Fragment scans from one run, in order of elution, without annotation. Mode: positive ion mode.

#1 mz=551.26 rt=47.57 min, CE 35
(234.05,210) (249.15,339) (252.10,2259) (267.19,245) (306.03,307) (324.13,319) (347.26,878) (363.14,687) (365.24,364) (381.15,390) (409.05,295) (414.15,398) (419.22,397) (437.20,931) (438.13,908) (466.25,265) (480.37,383) (488.04,224) (504.98,310) (506.28,1107) (507.30,282) (515.24,413) (516.25,1226) (523.34,2817) (531.06,242) (532.53,668) (533.20,4296) (534.24,9999)

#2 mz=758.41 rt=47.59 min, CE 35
(252.14,687) (270.18,670) (359.18,687) (434.16,705) (479.23,757) (480.27,1186) (489.33,703) (497.41,1219) (521.35,754) (549.33,659) (566.38,717) (572.56,590) (584.19,695) (602.44,690) (643.89,1031) (661.33,802) (673.36,749) (696.47,1241) (698.62,2331) (714.44,4113) (721.88,649) (722.52,1461) (723.45,1438) (728.49,698) (737.94,700) (739.74,2357) (740.53,9857) (741.46,9999)

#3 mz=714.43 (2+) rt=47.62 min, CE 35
(383.29,2893) (468.36,786) (496.59,843) (583.59,629) (600.04,672) (601.57,9999) (634.46,500) (652.50,1149) (658.18,1509) (669.56,673) (670.53,1003) (678.03,655) (686.63,573) (692.43,691) (696.27,5805) (697.30,4419) (699.55,653) (705.73,3630) (758.46,2394) (838.52,581) (845.47,1838) (846.53,715) (932.44,7514) (933.59,2024) (1045.58,3825) (1046.73,1285) (1052.82,545) (1201.65,640)

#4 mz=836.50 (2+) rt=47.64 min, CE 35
(601.43,2746) (602.19,1323) (627.45,6059) (628.54,1944) (657.95,2126) (658.66,1279) (714.71,4209) (722.95,1068) (740.53,5375) (741.59,2844) (758.48,4140) (759.59,1273) (780.28,1136) (809.64,1023) (818.48,3584) (819.38,2275) (827.49,2084) (828.34,2627) (896.58,1348) (914.63,1329) (915.71,1002) (932.57,9926) (933.57,3610) (1045.67,9999) (1046.70,3723) (1047.68,1418) (1201.77,3408) (1202.81,1966)

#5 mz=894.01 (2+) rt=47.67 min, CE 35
(473.09,1898) (601.45,3054) (658.21,1629) (714.56,3527) (742.51,7172) (743.47,2270) (758.44,4553) (759.52,2043) (780.18,3894) (827.60,1507) (828.62,1770) (836.56,6606) (837.31,9149) (845.47,3923) (846.43,1770) (855.57,6611) (856.62,2361) (876.22,6699) (877.12,2409) (932.50,9667) (933.56,4035) (942.46,2174) (1011.56,1896) (1045.54,9999) (1046.58,5375) (1201.80,5600) (1202.84,3203) (1314.81,1610)

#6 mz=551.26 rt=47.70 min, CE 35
(249.15,442) (252.04,2052) (306.11,363) (324.17,453) (346.39,220) (347.21,800) (363.14,722) (365.26,453) (381.35,511) (409.31,381) (419.16,324) (422.20,247) (437.18,975) (438.18,1183) (465.34,242) (466.29,326) (480.13,233) (489.18,251) (505.33,398) (506.35,1379) (514.53,247) (515.47,523) (516.28,1290) (523.26,3071) (530.95,260) (532.58,1141) (533.27,4892) (534.27,9999)

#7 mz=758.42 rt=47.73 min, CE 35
(252.21,578) (359.17,873) (365.14,814) (383.32,688) (434.15,972) (480.21,1688) (521.41,677) (566.40,1017) (567.32,721) (584.34,801) (590.47,742) (601.39,721) (643.84,609) (673.15,1000) (680.46,680) (696.47,1197) (697.70,940) (698.52,2778) (706.44,635) (713.99,1181) (714.63,2534) (722.30,2549) (723.42,1049) (724.40,798) (737.59,612) (739.78,2766) (740.52,9999) (741.53,9789)

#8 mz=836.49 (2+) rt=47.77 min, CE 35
(599.53,996) (601.53,3598) (627.49,5512) (628.46,1189) (639.52,1006) (658.05,2428) (714.53,2447) (715.16,1117) (721.97,1575) (740.55,4882) (741.49,1639) (758.51,3845) (759.65,1599) (780.04,1662) (809.73,1099) (814.77,1074) (817.82,2790) (818.72,4199) (821.40,1194) (827.52,1993) (896.56,1304) (914.49,1573) (932.60,9525) (933.75,2259) (1045.63,9999) (1046.74,2697) (1201.80,4206) (1202.89,1980)

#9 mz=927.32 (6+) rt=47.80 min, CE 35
(758.50,4260) (780.25,5087) (854.08,2712) (858.37,2553) (859.00,2866) (882.05,3176) (882.85,2131) (896.45,2279) (900.26,4716) (903.94,7338) (908.93,2433) (911.32,2236) (957.53,4851) (968.40,5107) (973.17,3708) (996.64,2968) (1001.13,2196) (1008.79,3884) (1033.87,3227) (1110.73,4043) (1129.59,5102) (1138.38,4321) (1144.45,6625) (1157.77,4367) (1179.59,5180) (1182.05,2910) (1196.78,4792) (1201.39,9999)

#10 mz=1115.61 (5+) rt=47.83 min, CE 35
(758.54,1599) (836.82,2522) (932.56,3220) (933.67,1920) (942.87,1814) (951.44,3042) (959.16,1725) (964.26,3191) (1045.74,2328) (1056.31,2773) (1098.57,2386) (1099.46,6948) (1100.18,3210) (1102.84,3005) (1103.45,9999) (1175.32,2820) (1184.19,1897) (1185.53,1915) (1200.05,2254) (1201.81,2419) (1202.80,1595) (1224.78,2081) (1228.60,3164) (1229.38,3720) (1257.44,2502) (1285.67,2522) (1343.53,2895) (1344.47,1577)

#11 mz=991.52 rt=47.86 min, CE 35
(551.26,936) (649.36,1017) (664.42,912) (692.43,803) (761.38,1078) (763.46,944) (764.40,871) (777.52,1064) (805.46,1636) (854.46,665) (859.40,602) (860.47,1994) (861.45,1230) (862.60,893) (874.62,624) (876.47,1176) (877.74,1899) (878.58,8837) (892.51,1960) (945.86,1061) (946.64,2529) (947.66,618) (956.56,1576) (963.03,2047) (963.64,5302) (972.86,4362) (973.70,9999) (974.57,7782)

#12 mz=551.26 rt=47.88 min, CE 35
(234.16,243) (249.10,430) (252.14,2003) (306.16,407) (324.12,390) (347.22,875) (363.19,810) (365.25,353) (381.23,518) (409.16,354) (419.24,279) (437.28,923) (438.24,1313) (456.89,411) (466.17,273) (480.10,254) (491.71,249) (505.40,351) (506.30,1090) (507.27,313) (515.25,642) (516.25,1236) (522.67,388) (523.42,2622) (530.99,364) (532.24,430) (533.23,5102) (534.28,9999)

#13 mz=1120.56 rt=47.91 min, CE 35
(664.37,1008) (779.44,1003) (860.46,1000) (878.59,1808) (890.46,1091) (893.36,936) (906.36,812) (973.49,731) (979.60,757) (989.51,1460) (990.51,922) (991.68,2602) (1005.84,816) (1007.43,9774) (1021.50,2021) (1045.73,881) (1074.61,1043) (1075.57,1761) (1076.85,1008) (1084.35,753) (1085.63,1916) (1091.84,914) (1092.56,5825) (1098.43,848) (1101.92,2656) (1102.64,9862) (1103.60,9999) (1106.91,830)

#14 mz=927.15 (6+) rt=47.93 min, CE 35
(714.57,2614) (758.50,4436) (780.20,5180) (813.03,2324) (853.92,3623) (858.50,4926) (882.36,3542) (903.88,7245) (908.75,2739) (911.38,2944) (957.54,2942) (968.42,6386) (972.81,4196) (991.51,2158) (1001.08,2978) (1008.74,2341) (1033.74,2280) (1110.60,3623) (1129.41,3503) (1138.32,3681) (1144.25,6738) (1157.89,2235) (1175.02,2827) (1179.43,3742) (1181.75,2610) (1196.64,4260) (1201.26,9999) (1296.48,2614)

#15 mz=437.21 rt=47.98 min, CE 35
(155.98,933) (178.10,280) (206.14,364) (221.17,895) (223.25,331) (249.05,6030) (251.16,828) (262.98,363) (264.19,422) (267.05,5380) (290.14,690) (300.15,280) (319.12,287) (323.54,424) (324.17,2191) (336.18,274) (342.85,434) (352.21,1155) (378.11,351) (391.28,503) (392.20,755) (393.00,492) (400.97,852) (409.19,9940) (417.12,359) (418.49,1324) (419.22,9999) (420.23,754)

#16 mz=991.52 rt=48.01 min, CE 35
(480.35,748) (551.43,812) (664.51,1402) (666.41,843) (692.47,773) (761.45,1007) (763.49,845) (764.47,1095) (777.48,934) (779.37,659) (805.48,1437) (854.20,680) (860.32,2431) (861.49,1354) (862.55,802) (874.40,608) (876.60,1037) (877.66,1689) (878.54,9662) (892.58,2336) (945.57,612) (946.54,2287) (955.80,652) (956.58,1733) (963.46,8290) (973.01,4199) (973.68,8207) (974.62,9999)

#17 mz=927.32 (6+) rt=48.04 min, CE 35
(379.83,2076) (714.64,2313) (758.39,3623) (780.20,5209) (854.08,3498) (858.60,2964) (882.11,3381) (900.36,3855) (903.90,7509) (908.98,2298) (911.00,3640) (957.36,2851) (964.41,2639) (968.28,3964) (972.78,3471) (990.75,2108) (1000.97,4101) (1008.85,3247) (1029.58,2220) (1110.52,2778) (1129.48,3020) (1138.10,2593) (1144.31,3352) (1157.67,3806) (1175.14,2204) (1179.36,4917) (1196.76,5102) (1201.23,9999)

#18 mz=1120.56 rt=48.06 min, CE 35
(662.56,667) (664.47,860) (765.35,596) (779.57,757) (793.42,584) (860.49,1137) (861.49,591) (878.47,2435) (890.50,779) (892.55,741) (893.64,945) (906.53,910) (973.48,1064) (989.57,2044) (990.49,708) (991.52,1577) (1005.58,881) (1006.71,1236) (1007.49,6479) (1021.59,1988) (1059.81,592) (1075.71,1654) (1084.53,705) (1085.52,1307) (1092.59,3833) (1101.17,617) (1102.67,9999) (1103.68,6313)

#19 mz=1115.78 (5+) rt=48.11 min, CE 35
(758.39,1291) (836.81,2798) (844.98,1562) (932.52,2413) (942.46,1360) (943.18,1360) (951.18,1929) (959.35,1560) (964.32,2766) (1045.64,1770) (1054.08,1351) (1056.29,3259) (1094.79,1306) (1097.60,2126) (1099.54,9999) (1103.40,9818) (1200.33,1835) (1201.66,2510) (1202.75,1581) (1212.99,1931) (1224.96,1766) (1228.51,1534) (1229.20,2602) (1256.86,1963) (1257.60,1752) (1285.81,2286) (1343.74,2690) (1446.03,2370)

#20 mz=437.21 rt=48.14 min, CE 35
(156.06,566) (176.15,237) (178.12,302) (206.19,240) (221.13,1132) (249.13,5781) (251.18,899) (263.22,370) (267.10,4279) (290.20,259) (306.23,359) (323.00,239) (324.09,2146) (336.31,256) (343.00,624) (351.31,241) (352.14,1184) (362.36,236) (391.15,935) (392.30,973) (393.19,438) (396.14,363) (401.09,457) (409.18,8598) (416.96,701) (418.21,573) (419.19,9999) (420.17,497)

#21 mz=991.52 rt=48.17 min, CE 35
(480.32,629) (551.31,1177) (649.42,641) (664.37,944) (666.38,679) (692.46,879) (761.36,750) (763.44,999) (764.51,879) (777.45,1082) (779.54,954) (805.60,1248) (860.51,1799) (861.56,1037) (862.58,1081) (876.56,1185) (877.87,3083) (878.51,8803) (892.61,2032) (945.89,899) (946.65,2136) (947.68,781) (956.45,1922) (962.93,2109) (963.59,6425) (972.84,4006) (973.70,9965) (974.61,9999)

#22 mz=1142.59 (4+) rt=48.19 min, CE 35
(758.50,2817) (836.61,2971) (839.28,2046) (845.51,2276) (932.46,4404) (951.29,2727) (959.25,4724) (999.26,2267) (1045.64,4155) (1075.78,2563) (1110.89,2175) (1127.20,2827) (1130.26,2095) (1169.71,2524) (1201.61,6742) (1202.57,2534) (1213.22,3901) (1251.66,2370) (1258.59,2345) (1259.59,2851) (1289.03,3103) (1331.97,2228) (1334.64,2272) (1337.98,3696) (1429.02,3037) (1429.90,2306) (1437.58,9999) (1438.50,9345)

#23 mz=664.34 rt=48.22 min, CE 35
(252.15,817) (347.22,752) (365.22,1234) (437.29,412) (454.24,452) (478.36,765) (516.41,536) (517.29,627) (533.29,475) (534.33,451) (535.41,712) (550.20,933) (551.24,3486) (569.88,523) (570.84,443) (579.23,440) (601.40,432) (604.89,505) (618.16,632) (619.31,2270) (620.39,415) (627.82,826) (628.58,769) (629.44,1869) (636.31,6684) (645.79,3662) (646.55,9999) (647.39,9633)

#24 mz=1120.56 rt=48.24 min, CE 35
(664.40,892) (775.45,1005) (779.52,1159) (793.33,889) (860.42,1383) (878.56,2546) (890.41,1500) (892.57,1089) (906.51,1031) (934.56,934) (973.44,843) (989.52,2113) (990.61,701) (991.61,1687) (1005.69,901) (1006.74,1067) (1007.52,5673) (1021.61,2023) (1074.50,1380) (1075.60,2114) (1085.64,1974) (1092.48,5497) (1098.57,856) (1102.56,9999) (1103.58,9999) (1105.17,710) (1107.09,877) (1107.89,929)

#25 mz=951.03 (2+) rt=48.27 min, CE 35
(343.17,744) (601.36,651) (658.06,536) (714.67,936) (741.54,701) (758.53,2368) (780.03,1003) (780.65,511) (827.92,1318) (828.60,516) (836.73,9999) (845.40,2363) (856.60,4816) (857.75,807) (912.24,671) (914.50,691) (915.78,741) (932.58,7743) (933.67,2993) (969.59,1025) (1045.64,5751) (1046.68,1573) (1056.57,904) (1125.76,916) (1201.65,5322) (1202.67,1826) (1314.81,1861) (1315.91,693)

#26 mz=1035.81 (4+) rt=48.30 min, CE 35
(836.56,2132) (837.36,2768) (932.55,4824) (951.34,2732) (952.47,2954) (953.42,3928) (958.55,2407) (959.19,9999) (1016.32,2184) (1020.08,2988) (1021.07,2993) (1022.15,2235) (1023.06,3928) (1064.69,2663) (1110.82,3042) (1115.94,3095) (1116.77,2176) (1201.32,4050) (1202.07,6049) (1202.92,2092) (1225.92,3086) (1247.61,2602) (1248.70,2296) (1258.88,2290) (1265.53,3186) (1332.67,2744) (1437.49,4748) (1438.41,5205)

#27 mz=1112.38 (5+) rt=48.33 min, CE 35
(758.46,1542) (836.84,2237) (932.63,2563) (951.41,2435) (953.28,1539) (958.97,5283) (1008.95,1531) (1045.67,2661) (1053.01,3486) (1053.62,2339) (1065.51,1461) (1158.26,1603) (1171.61,4321) (1196.51,5888) (1201.66,5551) (1202.74,1667) (1220.47,2265) (1225.12,9999) (1251.32,1514) (1253.44,4116) (1258.56,2126) (1281.41,1710) (1282.10,3474) (1335.16,3059) (1343.22,1742) (1343.99,2883) (1438.08,3977) (1439.22,1699)

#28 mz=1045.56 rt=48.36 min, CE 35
(472.41,509) (489.09,471) (521.18,548) (539.35,357) (573.38,335) (698.30,868) (741.67,670) (758.56,1479) (767.24,430) (810.50,474) (827.63,733) (828.59,351) (845.55,879) (931.87,377) (980.05,335) (983.74,399) (985.55,664) (989.10,339) (997.62,843) (998.54,357) (1000.86,462) (1001.66,2678) (1009.60,1001) (1010.66,1109) (1015.65,2964) (1026.77,1057) (1027.59,9999) (1028.49,3913)

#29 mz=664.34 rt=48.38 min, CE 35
(324.19,278) (347.20,862) (365.29,398) (437.28,608) (478.31,669) (516.10,488) (517.32,522) (533.33,366) (535.36,497) (537.35,345) (550.05,721) (551.22,2627) (569.98,470) (579.16,433) (604.32,271) (618.11,515) (619.27,1588) (620.35,380) (627.49,451) (628.35,698) (629.35,1598) (635.71,456) (636.34,4482) (643.98,340) (645.49,925) (646.30,7289) (647.31,9999) (654.85,313)

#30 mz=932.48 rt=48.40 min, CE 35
(408.26,442) (489.46,444) (521.29,709) (539.50,372) (590.59,442) (681.35,521) (698.45,660) (723.43,419) (741.32,1733) (758.43,1554) (794.92,430) (805.63,372) (817.49,623) (818.26,417) (870.54,467) (872.61,495) (880.64,391) (881.96,567) (884.44,1476) (888.53,2231) (896.26,1077) (897.68,668) (898.65,478) (900.01,607) (902.57,4606) (903.48,752) (914.41,9999) (915.47,4038)

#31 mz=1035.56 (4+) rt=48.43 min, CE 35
(758.54,3813) (836.66,3454) (932.55,3452) (933.55,2458) (951.10,2724) (952.10,2986) (953.13,5634) (958.71,7367) (959.31,9999) (1020.82,2566) (1022.72,4431) (1065.32,3430) (1111.34,4680) (1115.78,3510) (1192.97,2942) (1201.18,2778) (1201.85,9281) (1202.74,3379) (1248.64,2920) (1250.11,3684) (1251.24,2531) (1258.60,2519) (1265.84,3642) (1266.80,2815) (1332.07,3476) (1429.07,3506) (1437.61,7939) (1438.47,2995)

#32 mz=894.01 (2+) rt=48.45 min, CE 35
(473.10,1471) (601.60,1683) (658.23,2397) (714.72,2220) (742.40,7763) (743.56,2070) (758.36,3591) (759.42,1164) (780.04,3935) (780.85,1577) (827.75,2328) (836.79,9999) (837.63,1623) (845.44,4025) (855.57,4443) (856.59,1711) (876.02,5615) (876.87,3235) (885.23,2204) (932.54,8642) (933.59,3061) (942.61,1183) (1011.60,1954) (1045.61,7831) (1046.67,4091) (1201.73,5107) (1202.85,3335) (1314.88,1577)

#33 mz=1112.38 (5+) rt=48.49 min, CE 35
(932.60,2739) (951.39,2510) (953.05,1885) (958.89,4170) (959.61,2837) (1045.71,2348) (1046.61,1755) (1053.34,5463) (1171.27,2632) (1171.95,3005) (1192.34,1736) (1196.03,3300) (1196.87,3947) (1201.76,5663) (1220.33,2019) (1221.07,2790) (1225.22,9999) (1248.84,1561) (1253.20,3842) (1282.02,5414) (1289.24,1793) (1332.63,1988) (1334.64,2019) (1338.11,1527) (1344.22,4440) (1437.58,3825) (1438.37,1985) (1439.09,2065)

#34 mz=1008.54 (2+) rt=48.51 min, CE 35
(601.43,871) (714.55,752) (758.41,2727) (780.11,2239) (827.71,1452) (836.75,8852) (845.50,2488) (894.24,1322) (932.55,5795) (933.58,1150) (942.43,1334) (943.52,646) (951.27,9999) (971.51,4228) (972.67,1091) (987.69,814) (990.44,1285) (991.51,3239) (1045.61,5727) (1046.64,1095) (1084.58,2829) (1085.72,614) (1171.69,1327) (1201.77,5253) (1202.74,1428) (1240.71,1246) (1314.77,1653) (1427.86,972)

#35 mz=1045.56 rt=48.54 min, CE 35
(503.23,315) (521.34,536) (538.99,443) (573.52,376) (590.28,366) (634.34,309) (652.52,402) (698.22,674) (741.56,521) (758.51,1578) (810.37,452) (827.42,549) (845.52,1005) (853.61,343) (983.46,621) (985.80,285) (997.77,740) (998.74,323) (1001.13,302) (1001.74,2134) (1008.82,547) (1009.70,1067) (1010.58,813) (1011.51,379) (1015.57,2968) (1016.72,358) (1027.51,9999) (1028.59,3462)

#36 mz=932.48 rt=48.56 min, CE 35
(359.33,390) (521.27,752) (566.30,416) (681.39,401) (698.34,638) (723.33,655) (741.44,1105) (758.46,1651) (818.00,725) (836.55,369) (845.74,484) (870.32,773) (872.73,582) (884.57,1075) (885.55,429) (888.49,2556) (889.56,407) (894.63,377) (895.82,567) (896.58,874) (897.52,943) (902.59,3259) (903.81,726) (910.90,518) (912.57,577) (914.43,9999) (915.45,2829) (918.83,500)

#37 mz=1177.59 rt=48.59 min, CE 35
(664.42,894) (761.41,1033) (779.49,1318) (850.47,1160) (860.22,2108) (877.70,918) (878.54,6064) (947.69,892) (963.43,1344) (973.54,1604) (991.35,2143) (1046.56,1876) (1048.75,2527) (1061.83,926) (1063.60,1100) (1064.65,5512) (1078.63,2167) (1102.43,2832) (1131.58,1208) (1132.62,2309) (1133.72,1355) (1141.68,1200) (1142.51,2629) (1149.57,4328) (1157.34,1227) (1159.13,3772) (1159.77,9999) (1160.67,7690)

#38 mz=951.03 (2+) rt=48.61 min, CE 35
(587.30,658) (658.30,819) (714.83,1092) (758.52,1918) (759.46,563) (780.32,909) (827.73,740) (828.45,861) (836.79,9999) (837.64,979) (845.51,2007) (846.58,590) (856.52,2966) (857.58,1389) (932.63,5849) (933.63,2934) (934.52,639) (942.26,839) (969.63,729) (1045.63,4685) (1046.70,2566) (1056.60,954) (1107.79,585) (1125.66,584) (1201.77,3371) (1202.76,2181) (1314.71,1172) (1315.97,859)

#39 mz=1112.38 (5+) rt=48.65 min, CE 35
(836.79,2961) (932.57,4074) (951.86,2602) (953.10,3278) (958.79,5605) (959.54,4382) (1045.66,3418) (1053.25,8363) (1054.31,2551) (1143.44,2505) (1171.62,7680) (1192.41,3044) (1196.48,8119) (1201.18,3508) (1201.95,5795) (1220.77,5229) (1224.61,7309) (1225.34,9999) (1252.87,2946) (1253.53,4875) (1259.06,3078) (1266.57,2473) (1281.97,7299) (1332.11,3056) (1334.78,2685) (1343.56,4594) (1437.55,5234) (1438.49,4755)

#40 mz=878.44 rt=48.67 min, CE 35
(480.37,598) (551.46,1257) (579.33,680) (647.45,426) (650.46,873) (651.41,555) (664.36,1282) (666.32,724) (692.41,987) (741.26,643) (747.48,603) (748.46,496) (749.44,695) (761.31,1709) (762.38,644) (763.45,1111) (764.61,1091) (765.39,5859) (779.39,1490) (832.52,569) (833.48,1741) (834.51,446) (842.69,630) (843.46,1869) (850.40,7548) (859.89,2827) (860.62,9604) (861.53,9999)

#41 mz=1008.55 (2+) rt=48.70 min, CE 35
(601.62,2080) (658.11,1426) (758.47,4216) (780.03,1781) (827.84,1665) (836.58,7035) (837.22,7494) (845.52,3271) (894.28,1598) (932.58,8290) (933.58,2883) (942.48,2033) (943.36,1579) (951.16,9999) (951.90,8110) (971.54,6127) (972.55,2890) (991.06,2263) (991.77,2395) (1045.69,8061) (1046.71,3496) (1084.60,3657) (1085.60,1561) (1171.64,1703) (1201.75,7367) (1202.77,3152) (1240.57,2230) (1314.86,2927)

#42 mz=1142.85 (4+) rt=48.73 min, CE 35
(758.51,1700) (845.48,1461) (932.50,3125) (951.29,2345) (952.36,1715) (959.32,2357) (998.84,1534) (1045.59,3154) (1076.06,1459) (1111.07,2446) (1126.90,1629) (1129.83,1601) (1169.54,1636) (1201.80,4255) (1202.72,2066) (1207.26,1581) (1212.76,1861) (1251.46,2336) (1258.52,2219) (1259.48,2236) (1265.42,1576) (1326.01,1523) (1332.48,2138) (1337.90,1748) (1429.04,1936) (1437.08,2666) (1438.07,9999) (1439.09,2610)

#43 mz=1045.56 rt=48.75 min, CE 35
(359.26,359) (503.46,600) (521.24,877) (652.40,357) (698.57,485) (741.48,799) (758.52,1767) (767.41,405) (827.40,613) (845.52,847) (914.58,406) (930.70,417) (932.06,366) (983.10,525) (985.93,375) (997.42,939) (998.64,691) (1000.88,625) (1001.65,2423) (1009.02,454) (1009.64,983) (1010.61,619) (1011.70,481) (1015.55,3051) (1026.64,1470) (1027.62,9999) (1028.63,4216) (1030.31,383)

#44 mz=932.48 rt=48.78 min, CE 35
(408.19,634) (497.13,557) (521.34,584) (671.36,606) (680.56,527) (698.48,1003) (723.35,522) (741.59,971) (758.49,1880) (854.16,525) (870.45,570) (871.57,630) (872.52,630) (877.90,938) (878.81,548) (884.59,1113) (885.60,1180) (888.06,709) (888.69,2484) (895.85,1280) (896.72,1493) (897.57,1305) (900.19,780) (902.53,3088) (913.61,1511) (914.51,9999) (915.51,4648) (920.14,745)

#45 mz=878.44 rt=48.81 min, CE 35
(480.29,761) (551.32,1163) (579.47,629) (650.47,840) (651.44,601) (664.42,1183) (666.30,725) (692.29,1086) (741.26,526) (746.59,544) (747.48,551) (748.39,681) (749.45,787) (761.39,1520) (763.49,1121) (764.98,1969) (765.61,4204) (779.39,1433) (832.55,720) (833.51,1609) (834.48,464) (842.40,549) (843.43,1809) (849.81,594) (850.57,6059) (859.71,1698) (860.61,9999) (861.51,8798)

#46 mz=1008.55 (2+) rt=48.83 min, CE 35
(714.78,1063) (758.48,2469) (779.98,1343) (827.69,1095) (836.75,9106) (845.52,3589) (894.07,1079) (932.53,7001) (933.63,1629) (942.39,1564) (951.32,9999) (971.46,5932) (972.57,1310) (990.57,2090) (991.44,2824) (992.20,889) (993.97,910) (1045.67,6459) (1046.72,1543) (1084.61,3222) (1085.67,861) (1171.61,1256) (1201.67,7133) (1202.77,1533) (1240.69,1174) (1314.81,1900) (1316.01,1296) (1427.85,1150)

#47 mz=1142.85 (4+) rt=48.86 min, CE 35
(758.43,2232) (836.67,2063) (845.58,1827) (932.51,4448) (951.16,1996) (958.90,5043) (998.69,1861) (1045.63,3117) (1125.52,1769) (1169.46,1688) (1175.31,1673) (1201.53,5839) (1202.59,2690) (1207.18,1848) (1213.10,2917) (1230.59,1625) (1251.70,2191) (1258.84,2688) (1265.35,1734) (1288.91,1631) (1332.08,2510) (1337.96,1686) (1428.97,2693) (1429.76,1670) (1437.02,2455) (1437.81,9999) (1438.63,4599) (1694.82,2173)

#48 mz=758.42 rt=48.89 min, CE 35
(359.32,681) (461.93,605) (479.31,885) (480.22,890) (497.33,908) (566.26,685) (567.38,1578) (584.33,815) (601.31,599) (621.89,637) (643.80,1465) (661.42,701) (663.77,597) (664.97,759) (694.71,830) (696.51,857) (698.54,2306) (706.34,661) (711.75,871) (713.07,707) (714.45,4055) (721.61,601) (722.52,2239) (723.55,887) (737.87,906) (739.78,5473) (740.55,9555) (741.46,9999)

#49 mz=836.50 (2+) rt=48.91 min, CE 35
(538.50,1598) (599.44,1278) (601.37,3686) (602.01,1754) (627.48,7514) (658.08,3357) (714.56,3454) (722.10,3200) (740.58,4499) (741.49,2416) (758.45,3864) (759.54,1337) (776.74,1402) (800.10,2119) (809.51,1311) (815.76,1308) (817.50,4072) (818.62,7406) (819.56,1288) (827.48,2168) (828.32,1701) (896.54,1742) (932.58,9999) (933.62,2817) (1045.60,9794) (1046.61,4050) (1201.89,4533) (1202.79,3076)

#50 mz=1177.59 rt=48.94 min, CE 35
(608.44,630) (779.55,879) (850.42,693) (860.64,1068) (877.91,1105) (878.53,2345) (935.37,799) (945.84,671) (950.55,839) (991.60,1245) (1048.74,795) (1063.98,945) (1064.65,4445) (1078.50,2749) (1102.51,2524) (1131.67,623) (1132.58,1252) (1133.42,729) (1141.04,793) (1141.76,1285) (1142.62,1505) (1144.34,911) (1148.88,897) (1149.58,4170) (1158.98,1847) (1159.77,9999) (1160.68,4145) (1162.24,889)

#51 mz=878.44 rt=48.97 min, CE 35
(480.29,565) (551.23,1132) (579.34,641) (650.35,841) (651.31,565) (664.39,1346) (666.32,430) (692.37,1023) (741.42,424) (747.30,601) (748.35,573) (749.43,572) (761.39,1473) (762.46,503) (763.49,956) (764.80,1338) (765.58,4135) (779.35,1291) (832.62,599) (833.51,1681) (834.45,467) (842.32,478) (843.40,1553) (849.92,1037) (850.62,5463) (859.65,1612) (860.46,8227) (861.41,9999)

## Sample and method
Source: Homo sapiens
MS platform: Thermo LTQ XL
Treatment: exercise on treadmill
Fraction: gel slice 10
Material: sweat
Method: gel loaded with 175ug_Peptide
Run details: chromatography: Reversed phase; Easy-Spray PepMap 50µm x 150µm, 100Å, 2µm
Study: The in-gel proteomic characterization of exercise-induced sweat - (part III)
